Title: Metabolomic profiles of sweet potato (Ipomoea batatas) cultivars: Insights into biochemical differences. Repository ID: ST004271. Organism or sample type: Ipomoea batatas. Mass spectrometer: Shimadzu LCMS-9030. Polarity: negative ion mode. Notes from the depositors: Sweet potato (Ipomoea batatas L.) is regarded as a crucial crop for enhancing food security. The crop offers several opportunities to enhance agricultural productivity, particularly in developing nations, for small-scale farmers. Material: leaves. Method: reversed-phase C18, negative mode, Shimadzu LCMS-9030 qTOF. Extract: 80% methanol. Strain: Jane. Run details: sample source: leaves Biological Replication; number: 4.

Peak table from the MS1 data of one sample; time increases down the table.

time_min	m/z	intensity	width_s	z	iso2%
3.74	621.1564	1.9e3	2	-	-
3.74	929.2310	1.8e3	5	-	-
3.74	601.1649	1.8e3	6	-	-
3.74	491.1205	1.7e3	3	-	-
3.74	735.1720	1.5e3	8	-	-
3.74	801.1870	1.5e3	5	1	-
3.74	785.1616	1.3e3	4	-	-
3.74	593.1489	1.2e3	1	-	-
3.74	277.0756	1.2e3	3	-	-
3.74	822.2059	1.2e3	2	-	-
3.74	978.2084	1.2e3	6	-	-
3.74	903.2046	1.1e3	2	-	-
3.74	469.1746	1.1e3	11	-	-
3.74	725.1734	3.9e3	7	1	40
3.74	547.1466	3.7e3	6	1	-
3.74	305.1065	3.1e3	3	-	-
3.74	661.1621	3.1e3	2	1	-
3.74	883.1981	2.8e3	5	-	-
3.74	530.1262	2.2e3	3	2	-
3.74	653.1768	1.9e3	2	-	-
3.74	953.2012	1.9e3	7	-	-
3.74	665.1623	1.8e3	2	-	-
3.74	557.1025	1.6e3	3	-	-
3.74	855.2002	1.5e3	5	-	-
3.74	975.2439	1.5e3	7	-	-
3.74	601.1201	1.3e3	2	-	-
3.74	261.1346	1.3e3	4	-	-
3.74	479.2505	1.3e3	4	-	-
3.74	583.2046	1.3e3	3	-	-
3.74	765.3188	1.2e3	3	-	-
3.74	913.2080	1.2e3	9	-	-
3.74	779.1556	1.2e3	4	-	-
3.74	561.1260	4.3e3	8	-	-
3.74	659.1271	3.8e3	4	1	-
3.74	927.2220	3.7e3	5	-	-
3.74	441.1415	2.8e3	3	-	-
3.74	425.1125	2.8e3	3	1	-
3.74	678.1778	2.8e3	6	-	-
3.74	543.0798	2.4e3	3	-	-
3.74	553.2053	2.1e3	2	1	35
3.74	297.0981	2.0e3	3	-	-
3.74	866.1940	1.9e3	4	-	-
3.74	675.1365	1.9e3	3	-	-
3.74	625.1417	1.7e3	5	-	-
3.74	885.3418	1.5e3	4	-	-
3.74	957.2316	1.5e3	5	1	-
3.74	591.1372	1.5e3	12	-	-
3.74	574.0600	1.4e3	3	-	-
3.74	592.1308	1.4e3	3	-	-
3.74	507.1515	1.4e3	3	-	-
3.74	396.1018	1.3e3	5	-	-
3.74	810.2024	1.2e3	5	-	-
3.74	385.1647	1.2e3	2	-	-
3.74	503.1213	1.2e3	4	-	-
3.74	713.1697	1.1e3	2	-	-
3.74	863.1742	1.1e3	8	-	-
3.74	843.1830	1.1e3	3	-	-
3.74	890.1895	1.1e3	6	-	-
3.75	514.1126	3.9e3	5	2	-
3.75	605.1523	3.6e3	3	1	-
3.75	723.1578	3.1e3	8	1	-
3.75	477.1047	2.4e3	3	1	-
3.75	439.1271	2.3e3	3	-	-
3.75	635.1516	1.8e3	2	-	-
3.75	882.2027	1.5e3	6	-	-
3.75	827.1533	1.5e3	2	-	-
3.75	531.2247	1.4e3	7	-	-
3.75	349.1870	1.3e3	2	-	-
3.75	690.1513	1.3e3	6	-	-
3.75	615.2332	1.3e3	3	-	-
3.75	689.1383	1.3e3	1	-	-
3.75	598.1574	1.2e3	3	-	-
3.75	663.1725	3.2e3	2	1	67
3.75	599.1461	2.6e3	3	-	-
3.75	403.0674	2.4e3	2	-	-
3.75	647.1547	2.2e3	3	-	-
3.75	753.1706	2.2e3	3	1	-
3.75	721.1501	2.1e3	6	1	-
3.75	483.0068	1.9e3	3	-	-
3.75	567.1388	1.9e3	3	-	-
3.75	519.1172	1.6e3	2	-	-
3.75	783.1837	1.3e3	5	1	99
3.75	603.1352	1.3e3	3	-	-
3.75	393.0389	1.3e3	2	-	-
3.75	437.2025	1.2e3	3	-	-
3.75	697.1613	1.2e3	2	-	-
3.75	954.2074	1.2e3	3	-	-
3.75	781.1675	1.1e3	3	-	-
3.75	573.0566	4.1e3	4	-	-
3.75	737.1753	2.0e3	3	-	-
3.75	779.2209	1.9e3	2	1	-
3.75	383.1381	1.6e3	2	-	-
3.75	806.2127	1.5e3	2	-	-
3.76	763.2096	3.7e3	2	-	-
3.76	883.2289	3.3e3	4	-	-
3.76	793.2022	2.3e3	3	1	-
3.76	881.1848	2.2e3	4	1	-
3.76	808.2120	2.0e3	2	-	-
3.76	955.2154	1.9e3	7	-	-
3.76	857.2101	1.4e3	3	-	-
